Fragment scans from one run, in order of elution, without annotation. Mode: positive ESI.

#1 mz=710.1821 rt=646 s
706.8120,999 / 707.1447,757 / 706.4730,576 / 707.4769,495 / 447.2941,414 / 446.2899,388 / 475.3092,373 / 504.3283,364 / 505.3329,329 / 679.4578,316 / 621.4180,300 / 533.3455,270 / 389.2493,259 / 563.3765,244 / 388.2426,234 / 467.3083,216 / 409.2687,206 / 175.1362,194 / 496.3339,187 / 424.2699,174 / 637.4142,171

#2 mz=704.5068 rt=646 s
648.4417,999 / 648.1071,860 / 648.7827,767 / 475.3055,497 / 438.2882,451 / 682.1319,428 / 533.3459,410 / 446.2838,390 / 447.2954,376 / 682.4620,371 / 702.4705,369 / 380.2478,366 / 504.3263,366 / 389.2487,363 / 702.1246,356 / 417.2692,353 / 496.3309,345 / 409.2671,336 / 117.0941,335 / 525.3472,309 / 562.3714,290 / 649.1071,288

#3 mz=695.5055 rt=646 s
692.4680,999 / 692.1301,686 / 505.3329,541 / 692.8073,529 / 447.2948,511 / 621.4178,493 / 409.2656,490 / 395.2527,489 / 389.2552,486 / 648.4489,466 / 482.3160,453 / 693.4572,451 / 679.4581,438 / 419.2647,418 / 117.0947,417 / 648.1041,408 / 467.3116,385 / 438.2860,383 / 424.2743,381 / 563.3776,368 / 351.2289,355 / 453.2946,346

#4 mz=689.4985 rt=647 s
453.2900,999 / 438.2876,964 / 409.2709,924 / 424.2727,862 / 511.3368,708 / 447.2905,699 / 395.2508,689 / 467.3124,687 / 380.2466,651 / 496.3299,594 / 389.2505,584 / 540.3585,572 / 117.0934,570 / 419.2585,569 / 482.3150,543 / 687.4601,536 / 663.4507,529 / 313.1998,520 / 569.3785,504 / 648.1121,493 / 477.3054,491 / 663.1196,481

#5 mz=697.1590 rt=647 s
447.2920,999 / 453.2952,985 / 467.3091,919 / 482.3163,910 / 438.2894,891 / 419.2593,847 / 424.2736,842 / 395.2531,805 / 505.3332,740 / 389.2514,732 / 679.4576,710 / 175.1351,696 / 525.3552,682 / 496.3312,677 / 621.4189,641 / 380.2461,623 / 563.3758,619 / 117.0945,613

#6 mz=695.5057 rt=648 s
692.4713,999 / 482.3134,534 / 453.2923,523 / 117.0933,512 / 447.2935,462 / 692.8030,433 / 424.2728,413 / 693.2054,410 / 505.3347,401 / 621.4183,379 / 692.1432,369 / 691.9753,360 / 409.2668,350 / 467.3078,350 / 593.3847,340 / 389.2515,338 / 679.4613,337 / 692.9600,321 / 395.2516,319 / 175.1345,315 / 477.3054,303 / 424.7754,301

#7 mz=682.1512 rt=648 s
678.9479,999 / 680.4654,968 / 678.6981,938 / 678.4580,649 / 679.2006,606 / 679.4551,586 / 663.1191,278 / 108.0891,219 / 667.6920,205 / 662.7840,203 / 447.2944,180 / 467.3129,176 / 175.1347,172 / 460.3033,168 / 389.2529,157 / 117.0948,151 / 663.4615,147 / 373.2391,145 / 409.2698,144 / 563.3721,135 / 99.0838,134 / 505.3270,131

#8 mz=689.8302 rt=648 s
424.2737,999 / 453.2929,921 / 395.2546,888 / 467.3113,865 / 511.3379,757 / 482.3170,668 / 447.2937,666 / 380.2483,623 / 438.2899,590 / 409.2697,587 / 117.0941,527 / 688.2186,465 / 496.3351,454 / 366.2330,452 / 389.2512,444 / 505.3372,427 / 482.8166,401 / 351.2237,385 / 648.4467,380 / 569.3752,376 / 453.8018,371 / 419.2630,356

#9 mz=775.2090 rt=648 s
697.1415,999 / 696.8089,977 / 409.2665,755 / 726.1619,734 / 760.5102,710 / 760.1779,665 / 438.2923,644 / 496.3315,636 / 648.1044,601 / 380.2477,591 / 711.8198,530 / 697.4756,525 / 157.1248,511 / 447.2919,485 / 697.8195,480 / 467.8073,464 / 454.2820,456 / 772.1778,437 / 467.3080,429 / 313.2017,418 / 496.8288,397 / 723.4868,397

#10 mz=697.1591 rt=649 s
453.2972,999 / 482.3154,939 / 679.4633,823 / 409.2679,810 / 438.2898,758 / 447.2930,753 / 511.3413,737 / 389.2528,718 / 424.2726,712 / 621.4166,674 / 563.3750,673 / 505.3361,569 / 651.4300,569 / 431.2790,559

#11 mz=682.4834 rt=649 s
680.7200,999 / 680.9714,830 / 680.4694,688 / 678.9512,404 / 679.4557,371 / 679.2019,250 / 389.2502,196 / 117.0934,184 / 447.2957,183 / 380.2495,175 / 518.3486,164 / 563.3702,163 / 662.7857,146 / 525.3527,141 / 663.1245,126 / 438.2935,125 / 233.1776,119 / 663.4483,119 / 87.0474,116 / 402.2643,114 / 496.3335,113 / 433.2781,112

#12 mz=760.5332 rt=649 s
758.2659,999 / 696.8101,635 / 711.8248,630 / 745.4957,620 / 711.4816,609 / 757.5144,596 / 177.1185,539 / 758.7795,525 / 758.0179,523 / 758.5131,523 / 468.3000,515 / 402.2604,513 / 746.1802,468 / 417.2572,463 / 438.2916,455 / 431.2772,452 / 715.4808,442 / 489.3329,439 / 505.3378,426 / 712.1520,424 / 447.3001,421 / 482.3132,418

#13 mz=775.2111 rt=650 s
696.8096,999 / 697.1411,853 / 760.5134,738 / 117.0951,706 / 447.2965,622 / 380.2474,508 / 512.3249,485 / 737.5048,452 / 438.2903,450 / 505.3348,445 / 496.8317,436 / 467.8110,396 / 760.1807,396 / 599.3896,394 / 697.4772,391 / 760.8602,391 / 425.2658,384 / 496.3252,382 / 771.5292,377 / 396.2445,373 / 467.3132,373 / 351.2270,368

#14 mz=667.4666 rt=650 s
648.1091,999 / 648.4434,869 / 648.7770,558 / 664.1179,339 / 649.1149,279 / 663.7876,261 / 664.4473,162 / 563.3774,153 / 649.4472,144 / 505.3322,128 / 663.4481,128 / 380.2539,127 / 389.2513,112 / 117.0928,108 / 621.4292,99 / 447.2910,98 / 525.3571,90 / 409.2700,87 / 108.0881,83 / 648.3798,82

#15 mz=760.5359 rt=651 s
758.2632,999 / 745.8436,993 / 758.0176,853 / 519.3370,848 / 461.2868,785 / 389.2526,779 / 711.8196,692 / 117.0934,681 / 757.5177,681 / 490.3127,651 / 380.2471,647 / 745.5001,617 / 737.5027,590 / 409.2668,587 / 87.0490,571 / 757.7668,565 / 151.0878,560 / 697.4767,557 / 682.4647,554 / 679.4579,546 / 758.5155,530 / 497.3298,527

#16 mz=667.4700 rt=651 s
648.4415,999 / 648.1091,868 / 648.7763,584 / 663.7928,280 / 649.1129,259 / 621.4146,241 / 447.2960,238 / 563.3781,223 / 664.1216,217 / 389.2509,197 / 467.3111,196 / 505.3361,172 / 117.0948,160 / 664.4506,141 / 409.2701,141 / 351.2225,125 / 115.0779,116 / 503.3210,104 / 438.2875,100 / 380.7476,98

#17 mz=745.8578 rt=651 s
696.8031,999 / 726.1609,922 / 697.1431,716 / 697.4711,505 / 742.5048,441 / 439.2784,437 / 726.4897,417 / 743.5240,373 / 526.3474,362 / 424.2751,358 / 497.8182,345 / 417.2706,343 / 704.4622,340 / 313.2032,334 / 682.4615,334 / 438.2911,327 / 737.5037,327 / 191.1274,323 / 704.2159,314 / 497.3217,310 / 431.2778,308 / 731.1607,301

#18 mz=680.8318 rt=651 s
677.7091,999 / 677.9579,861 / 677.4590,726 / 678.2088,471 / 678.4547,467 / 678.7006,350 / 678.9519,320 / 677.7919,186 / 679.1985,151 / 447.2940,132 / 678.1268,121 / 621.4177,113 / 438.2880,103 / 108.0896,97 / 389.2469,97 / 460.3008,93 / 467.3105,93 / 438.7930,92 / 665.4455,92 / 409.2687,91 / 491.3221,91 / 563.3739,91

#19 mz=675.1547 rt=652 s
402.2601,999 / 460.3014,866 / 489.3227,813 / 496.3322,808 / 433.2798,769 / 409.2684,719 / 467.3103,705 / 649.1109,666 / 380.2501,645 / 438.7915,618 / 447.2950,576 / 431.2784,561 / 389.2516,537 / 518.3431,531 / 438.2906,529 / 373.2391,476 / 525.3492,454 / 505.3378,445 / 351.2263,431 / 547.3584,410 / 117.0941,402 / 175.1348,396

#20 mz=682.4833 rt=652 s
680.7184,999 / 680.9700,925 / 680.4653,849 / 679.4567,476 / 447.2959,445 / 402.2622,351 / 621.4187,308 / 409.2683,294 / 117.0944,280 / 438.2896,271 / 431.2827,270 / 460.3025,269 / 678.9498,268 / 505.3391,268 / 389.2507,259 / 489.3284,257 / 491.3168,255 / 563.3785,255 / 467.3115,233 / 525.3542,222 / 665.4457,218 / 175.1357,213

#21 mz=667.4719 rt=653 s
648.4446,999 / 648.1106,731 / 389.2546,680 / 467.3119,555 / 621.4150,550 / 438.2924,518 / 175.1342,509 / 409.2680,507 / 447.2903,481 / 648.7789,478 / 505.3315,465 / 467.8134,428 / 117.0940,423 / 157.1077,409 / 380.2495,388 / 351.2260,346 / 563.3818,337 / 663.7897,324 / 664.1312,313 / 371.2415,308 / 409.7679,308 / 186.1255,307

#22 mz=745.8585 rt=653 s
726.4948,999 / 697.1448,957 / 526.3418,905 / 446.2855,785 / 697.4777,785 / 696.8139,729 / 447.2963,657 / 497.3186,654 / 438.7895,648 / 682.4706,640 / 704.4673,618 / 737.5135,610 / 742.8414,590 / 505.3400,582 / 438.2853,579 / 410.2548,540 / 409.2691,534 / 584.8883,532 / 682.8007,512 / 682.1355,509 / 489.3174,504 / 555.3572,501

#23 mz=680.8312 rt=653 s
677.7075,999 / 677.9587,966 / 677.4579,604 / 678.4582,501 / 678.2111,480 / 678.6994,335 / 678.9490,210 / 505.3365,157 / 431.2842,153 / 438.2908,151 / 447.2924,139 / 665.4441,139 / 621.4139,137 / 467.3083,134 / 678.1296,126 / 525.3560,120 / 607.4016,119 / 389.2526,118 / 679.2001,116 / 409.2709,112 / 375.2368,111 / 117.0937,109

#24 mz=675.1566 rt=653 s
409.2664,999 / 438.2906,970 / 431.2799,966 / 402.2594,965 / 433.2756,826 / 460.3034,796 / 496.3308,785 / 389.2526,775 / 467.3105,719 / 447.2908,710 / 460.8044,706 / 373.2381,686 / 525.3502,673 / 117.0941,595 / 518.3403,592 / 380.2477,571 / 375.2360,563 / 351.2288,505 / 431.7824,494 / 491.3214,461 / 344.2249,452 / 496.8363,441

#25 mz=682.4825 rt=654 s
680.7191,999 / 680.9709,821 / 680.4691,688 / 679.4569,379 / 447.2928,374 / 402.2617,296 / 431.2807,280 / 409.2696,270 / 505.3369,261 / 389.2512,260 / 563.3757,257 / 460.3013,249 / 438.2874,241 / 117.0955,240 / 489.3215,237 / 467.3112,230 / 621.4146,222 / 433.2793,216

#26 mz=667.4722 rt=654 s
438.2893,999 / 447.2928,983 / 467.3111,946 / 389.2511,900 / 621.4200,751 / 505.3362,692 / 380.2491,637 / 409.2698,633 / 563.3735,604 / 117.0940,552 / 648.1123,532 / 496.3316,430 / 175.1337,407 / 525.3538,405 / 648.4441,402

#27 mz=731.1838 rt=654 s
711.8194,999 / 682.4680,874 / 475.3089,863 / 728.4997,769 / 728.0015,758 / 438.2882,725 / 682.7991,692 / 682.1365,642 / 728.1659,615 / 157.1253,572 / 711.4833,572 / 728.7473,528 / 389.2558,524 / 117.0938,521 / 417.2667,502 / 460.3051,493 / 504.8367,493 / 446.2896,484 / 175.1351,480 / 563.3725,478 / 728.2429,475 / 409.2670,438

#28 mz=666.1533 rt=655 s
663.1188,999 / 663.4483,862 / 438.2900,713 / 447.2957,670 / 662.7870,660 / 389.2528,549 / 621.4161,515 / 563.3785,505 / 409.2698,487 / 662.9549,466 / 505.3330,465 / 380.2469,422 / 467.3093,382 / 663.7905,351 / 525.3530,340 / 662.7050,321 / 438.7903,306 / 351.2259,280 / 117.0947,271 / 663.2040,246 / 175.1355,239 / 664.1301,239

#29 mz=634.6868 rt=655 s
409.2537,999 / 375.2329,952

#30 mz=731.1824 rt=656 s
682.4677,999 / 728.4942,580 / 533.3492,535 / 679.4671,519 / 475.3081,516 / 728.2525,484 / 728.7475,477 / 447.2923,475 / 117.0941,474 / 727.9943,458 / 682.1348,437 / 157.1260,413 / 438.2863,409 / 446.2833,407 / 682.7968,402 / 389.2505,375 / 504.3256,370 / 683.1370,356 / 467.3065,355 / 380.2477,353 / 607.3920,353 / 431.2817,350

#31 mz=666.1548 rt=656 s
447.2910,999 / 663.1183,918 / 621.4199,899 / 663.4453,829 / 389.2517,806 / 505.3361,805 / 563.3746,775 / 438.2880,765 / 409.2663,731 / 496.3286,714 / 467.3103,705 / 662.7046,639 / 438.7908,576 / 662.7827,551 / 380.2468,542 / 663.2053,525 / 662.9443,475 / 467.8134,466 / 313.1989,398 / 525.3511,392 / 175.1353,386 / 117.0936,377

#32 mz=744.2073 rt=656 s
740.8360,999 / 740.4969,752 / 741.1676,639 / 741.5085,326 / 682.1245,297 / 667.7932,275 / 468.2973,267 / 467.3113,236 / 679.4589,223 / 737.4988,211 / 621.4183,207 / 438.2875,206 / 409.2665,204 / 668.1338,191 / 439.2736,180 / 563.3810,178 / 526.3407,177 / 497.3201,176 / 410.2572,172 / 447.2943,169 / 391.2306,164 / 682.4640,156

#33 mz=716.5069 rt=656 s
714.2324,999 / 714.4872,739 / 714.9759,514 / 697.1413,485 / 713.9793,413 / 714.7287,386 / 696.8087,357 / 667.7949,277 / 667.4567,273 / 697.4718,252 / 713.4821,154 / 668.4616,131 / 713.8286,120 / 668.1259,118 / 409.2719,100 / 697.8037,99 / 682.4609,96 / 453.2928,94 / 714.0695,93 / 389.2515,86 / 563.3658,84 / 505.3348,81

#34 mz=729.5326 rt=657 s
726.4919,999 / 726.1542,784 / 725.8278,425 / 726.8302,378 / 682.1356,336 / 682.4672,297 / 117.0934,276 / 725.7507,251 / 727.1535,245 / 447.2912,242 / 505.3310,240 / 727.9874,234 / 725.9885,227 / 424.2718,213 / 438.2853,206 / 453.2888,194 / 446.2872,193 / 496.3294,187 / 431.2799,186 / 726.2374,185 / 504.3260,181 / 621.4268,169

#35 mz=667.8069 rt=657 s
447.2924,999 / 621.4188,935 / 389.2531,809 / 438.2903,782 / 467.3107,774 / 409.2666,766 / 563.3763,742 / 380.2480,730 / 505.3326,659 / 496.3326,597 / 438.7927,507 / 117.0944,487 / 525.3533,460 / 409.7717,406

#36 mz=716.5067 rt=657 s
714.2327,999 / 714.4853,991 / 714.9781,510 / 697.1428,466 / 714.7401,429 / 713.9785,418 / 668.1250,409 / 667.4544,308 / 696.8124,304 / 697.4702,263 / 667.7918,232 / 117.0950,209 / 699.4734,187 / 447.2902,181 / 668.4719,175 / 132.1058,173 / 424.2798,173 / 453.2994,166 / 505.3306,165 / 511.3378,158 / 713.4928,154 / 395.2531,147

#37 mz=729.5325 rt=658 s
726.1582,999 / 726.4925,997 / 446.2864,608 / 447.2948,541 / 726.8282,531 / 417.2650,483 / 388.2448,466 / 725.8169,441 / 726.2234,426 / 409.2693,419 / 679.4619,385 / 727.9894,361 / 563.3754,352 / 108.0902,346 / 533.3452,346 / 504.3313,343 / 683.1329,339 / 621.4233,337 / 667.7944,328 / 467.3096,321 / 475.3125,320 / 682.4620,311

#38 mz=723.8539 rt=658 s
667.7930,999 / 667.4565,967 / 668.1250,592 / 475.3065,248 / 668.4573,241 / 682.4667,227 / 117.0940,175 / 721.4855,163 / 417.2650,150 / 447.2929,148 / 389.2477,145 / 409.2689,141 / 175.1356,141 / 682.1347,133 / 446.2840,124 / 388.2449,124 / 453.2990,122 / 475.8091,122 / 504.3244,122 / 359.2227,121 / 721.8176,118 / 467.3126,114

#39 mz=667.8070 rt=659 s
438.2894,999 / 409.2693,893 / 467.3083,884 / 447.2942,837 / 496.3313,793 / 505.3352,783 / 389.2516,718 / 563.3745,709 / 621.4190,676 / 380.2455,647 / 409.7690,453 / 117.0941,443

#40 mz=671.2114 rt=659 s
667.7901,999 / 668.1246,871 / 668.4591,393 / 667.4554,229 / 668.7935,158 / 669.1279,50

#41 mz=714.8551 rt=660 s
711.8164,999 / 667.7896,933 / 668.1263,732 / 711.4836,702 / 667.4601,663 / 712.1519,631 / 467.3086,583 / 505.3335,437 / 712.4784,390 / 453.2913,382 / 563.3766,374 / 389.2525,373 / 424.2743,368 / 447.2922,359 / 175.1358,300 / 679.4600,297 / 511.3369,288 / 467.8168,283 / 438.2913,281 / 409.2707,280 / 668.4579,247 / 482.8204,244

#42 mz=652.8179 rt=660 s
649.4342,999 / 649.6800,722 / 649.1821,662 / 157.1226,447 / 649.1104,412 / 117.0946,404 / 447.2955,369 / 108.0892,356 / 649.9331,353 / 175.1345,323 / 166.1328,249 / 137.1104,233 / 99.0854,219 / 81.0352,202 / 389.2503,198 / 621.4175,192 / 115.0764,183 / 563.3739,180 / 233.1756,174 / 79.0686,173 / 505.3414,167 / 448.2946,146

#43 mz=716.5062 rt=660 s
714.2292,999 / 714.4828,997 / 713.9821,580 / 714.7290,576 / 667.7864,546 / 714.9827,491 / 482.3125,299 / 447.2888,295 / 668.1260,284 / 453.2910,282 / 395.2472,266 / 409.2686,255 / 438.2852,246 / 709.4650,224 / 679.4556,219 / 424.2723,214 / 563.3788,198 / 366.2326,194 / 511.3351,194 / 667.4540,193 / 540.3517,186 / 175.1359,170

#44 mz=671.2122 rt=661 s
667.7891,999 / 668.1240,889 / 668.4579,399 / 667.4547,233 / 668.7934,157 / 669.1268,45

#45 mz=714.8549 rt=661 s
667.4549,999 / 711.8140,983 / 667.7890,890 / 453.2924,697 / 712.1535,593 / 711.4865,583 / 679.4592,571 / 467.3070,533 / 424.2708,493 / 438.2865,441 / 668.1219,438 / 447.2928,397 / 389.2515,396 / 366.2286,375 / 511.3368,375 / 453.7985,362 / 709.4699,361 / 505.3320,359 / 351.2277,358 / 496.3276,342 / 175.1350,333 / 409.2697,331

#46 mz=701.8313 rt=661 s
682.4620,999 / 682.1320,821 / 699.4773,748 / 699.2264,737 / 699.7296,490 / 698.9807,480 / 682.7997,413 / 699.9748,297 / 682.1993,184 / 447.2914,180 / 505.3348,152 / 117.0931,147 / 683.1373,137 / 132.1054,128 / 700.2150,109 / 467.3079,107 / 681.9467,107 / 563.3770,104 / 682.6964,89 / 233.1745,88 / 409.2659,85 / 698.4676,83

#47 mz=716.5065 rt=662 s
714.4836,999 / 714.2341,875 / 713.9782,747 / 714.7313,589 / 714.9792,495 / 438.2885,384 / 667.7877,320 / 447.2901,316 / 505.3344,287 / 709.4755,278 / 453.2925,270 / 380.2457,264 / 409.2642,261 / 651.4285,251 / 563.3755,239 / 117.0930,235 / 467.3089,235 / 424.2715,232 / 482.3122,230 / 667.4577,227 / 496.8327,220 / 525.3534,217

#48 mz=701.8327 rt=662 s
699.2233,999 / 699.4745,909 / 682.4641,560 / 698.9808,441 / 699.7274,421 / 682.1305,404 / 682.8021,392 / 699.9778,271 / 409.2667,242 / 438.2899,242 / 518.3403,210 / 683.1368,209 / 700.2067,206 / 117.0932,195 / 447.2931,190 / 682.1937,181 / 505.3362,181 / 431.2818,179 / 621.4114,179 / 681.9484,160 / 108.0885,153 / 132.1046,144

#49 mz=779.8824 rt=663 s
731.1584,999 / 716.1533,826 / 716.4854,758 / 731.4962,648 / 760.5194,626 / 716.8224,618 / 730.8218,574 / 667.4572,483 / 667.7946,478 / 99.0830,431 / 760.8551,321 / 765.5229,299 / 776.1849,299 / 717.1596,294 / 776.8654,294 / 760.1700,291 / 157.1242,285 / 701.8058,280 / 731.8398,280 / 403.2444,277 / 475.3055,274 / 526.8250,261

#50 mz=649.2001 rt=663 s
117.0935,999 / 647.4352,941 / 175.1359,724 / 646.4447,715 / 108.0889,517 / 645.6839,488 / 525.8384,453 / 87.0477,385 / 482.3113,385 / 584.3865,378 / 563.3751,375 / 137.1087,356 / 647.3715,323 / 447.2894,320 / 410.2513,317 / 379.2407,314 / 395.2505,311 / 646.9606,304 / 133.0872,294 / 526.3467,294 / 562.3696,291

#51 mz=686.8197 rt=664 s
667.7876,999 / 667.4537,971 / 668.1230,512 / 683.1333,266 / 668.4555,218 / 683.4670,216 / 683.8028,105 / 671.1885,74 / 682.8041,58 / 668.7908,58 / 389.2524,51 / 671.4440,49 / 467.3113,45 / 670.9474,42 / 496.3285,40 / 679.4556,40 / 671.9434,38 / 684.1401,35 / 666.6949,35 / 667.2073,34 / 682.4618,33 / 380.2429,31

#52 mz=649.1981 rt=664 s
117.0944,999 / 645.6795,999 / 108.0889,767 / 647.4339,587 / 645.9295,535 / 99.0839,520 / 447.2948,468 / 157.1254,429 / 562.3698,429 / 504.3332,425 / 115.0774,422 / 186.1273,422 / 646.9608,419 / 496.3252,408 / 467.3135,373 / 646.4454,373 / 195.1538,355 / 417.2527,355 / 176.0677,345 / 563.3779,334 / 555.3563,327 / 526.3424,317

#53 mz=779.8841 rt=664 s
716.4896,999 / 731.1663,820 / 765.1841,663 / 716.1434,615 / 716.8098,597 / 563.3759,575 / 667.7794,520 / 701.4817,502 / 133.0872,443 / 668.1309,443 / 731.8328,443 / 490.3141,432 / 702.1375,432 / 667.4401,406 / 380.2451,403 / 717.1445,399 / 777.5342,395 / 533.3423,362 / 701.8098,355 / 777.2527,355 / 151.0860,344 / 731.4932,337

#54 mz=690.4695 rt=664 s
687.1349,999 / 687.4700,791 / 686.8016,555 / 687.8049,348 / 667.7862,339 / 667.4542,322 / 668.1245,256 / 688.1374,163 / 688.4719,140 / 688.2166,113 / 668.4606,110 / 688.7161,83 / 668.7949,64 / 687.9667,51 / 671.1917,48 / 688.9592,38 / 671.6926,29 / 670.9401,28 / 467.3109,27 / 117.0927,26 / 460.3060,22 / 402.2594,22

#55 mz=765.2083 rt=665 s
716.1514,999 / 716.4849,885 / 762.1812,605 / 716.8225,596 / 717.1512,534 / 701.4780,497 / 745.8408,419 / 762.5178,417 / 701.8121,415 / 667.4547,410 / 667.7913,394 / 745.4990,394 / 761.7639,307 / 482.3097,303 / 746.5148,279 / 157.1252,277 / 762.0020,275 / 761.5237,268 / 762.9324,268 / 467.3051,248 / 117.0944,241 / 762.2537,236

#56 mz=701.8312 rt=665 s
699.4738,999 / 699.2234,736 / 698.9722,515 / 389.2481,444 / 699.7249,413 / 699.9698,388 / 679.4608,380 / 409.2627,356 / 460.2996,332 / 117.0936,313 / 467.3107,286 / 402.2580,284 / 447.2911,259 / 505.3293,251 / 607.4017,245 / 380.2442,234 / 373.2402,230 / 525.3514,218 / 438.2863,215 / 563.3742,214 / 431.2794,211 / 665.4431,204

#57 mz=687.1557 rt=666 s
667.7875,999 / 667.4578,708 / 668.1193,545 / 668.4604,181 / 621.4152,180 / 671.1915,173 / 467.3035,148 / 496.3264,133 / 447.2882,126 / 679.4547,124 / 438.2903,123 / 685.4573,115 / 313.2021,114 / 505.3329,113 / 563.3797,112 / 525.3433,104 / 380.2419,103 / 429.2788,97 / 389.2511,95 / 233.1750,95 / 670.9387,90 / 117.0939,86

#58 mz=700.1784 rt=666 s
696.9630,999 / 696.7088,922 / 697.4686,899 / 697.1392,795 / 697.2056,707 / 460.3017,419 / 389.2501,402 / 447.2928,402 / 409.2638,401 / 431.2814,397 / 496.3284,361 / 696.8030,361 / 402.2579,336 / 373.2352,326 / 489.3233,320 / 438.2894,318 / 438.7912,317 / 433.2744,314 / 233.1747,306 / 518.3395,298 / 117.0918,296 / 505.3307,296

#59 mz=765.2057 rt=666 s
716.4857,999 / 762.2539,777 / 761.7544,740 / 716.8157,727 / 424.2752,719 / 716.1482,677 / 467.3018,639 / 762.0096,639 / 745.5019,631 / 701.8170,627 / 417.2598,623 / 750.5145,598 / 686.7961,577 / 701.4719,564 / 117.0946,552 / 175.1347,535 / 460.2994,518 / 761.5020,489 / 157.1156,485 / 496.3184,485 / 667.7979,468 / 668.4624,439

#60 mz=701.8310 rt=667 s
699.2197,999 / 699.4734,845 / 698.9736,711 / 489.3224,661 / 699.7237,644 / 402.2568,535 / 518.3431,532 / 389.2497,524 / 438.2881,516 / 460.2997,492 / 496.3281,459 / 409.2658,458 / 373.2404,454 / 699.9711,452 / 431.2764,446 / 447.2908,445 / 117.0928,431 / 380.2471,411 / 505.3303,400 / 621.4156,395 / 491.3173,374 / 433.2748,357

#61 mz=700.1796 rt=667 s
696.9616,999 / 696.7088,894 / 697.2159,800 / 697.4653,375 / 679.4563,285 / 402.2526,274 / 563.3738,254 / 496.3292,250 / 697.1401,248 / 696.8134,247 / 489.3180,244 / 460.2999,241 / 438.2875,235 / 431.2794,222 / 433.2723,222 / 665.4409,221 / 518.3399,204 / 175.1352,202 / 447.2901,201 / 547.3605,196 / 698.4823,196 / 491.3146,194

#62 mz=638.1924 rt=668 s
634.6720,999 / 635.3994,818 / 634.9251,644 / 519.8395,560 / 117.0995,518 / 533.8522,500 / 504.8358,463

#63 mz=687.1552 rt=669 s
685.4541,999 / 447.2939,830 / 467.3074,802 / 409.2662,645 / 667.4512,642 / 679.4602,597 / 438.2883,591 / 667.7947,565 / 496.3279,564 / 525.3516,517 / 389.2484,471 / 505.3325,449 / 621.4172,440 / 668.1191,432 / 117.0951,427 / 438.7895,409 / 175.1351,393 / 496.8372,365 / 563.3670,330 / 380.2442,294 / 409.7667,289 / 680.4630,289

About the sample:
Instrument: impact
Preparation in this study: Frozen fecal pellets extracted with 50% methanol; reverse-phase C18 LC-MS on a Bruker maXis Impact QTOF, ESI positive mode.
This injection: method: LC-MS C18 positive ESI, maXis Impact; run type: pooled QC
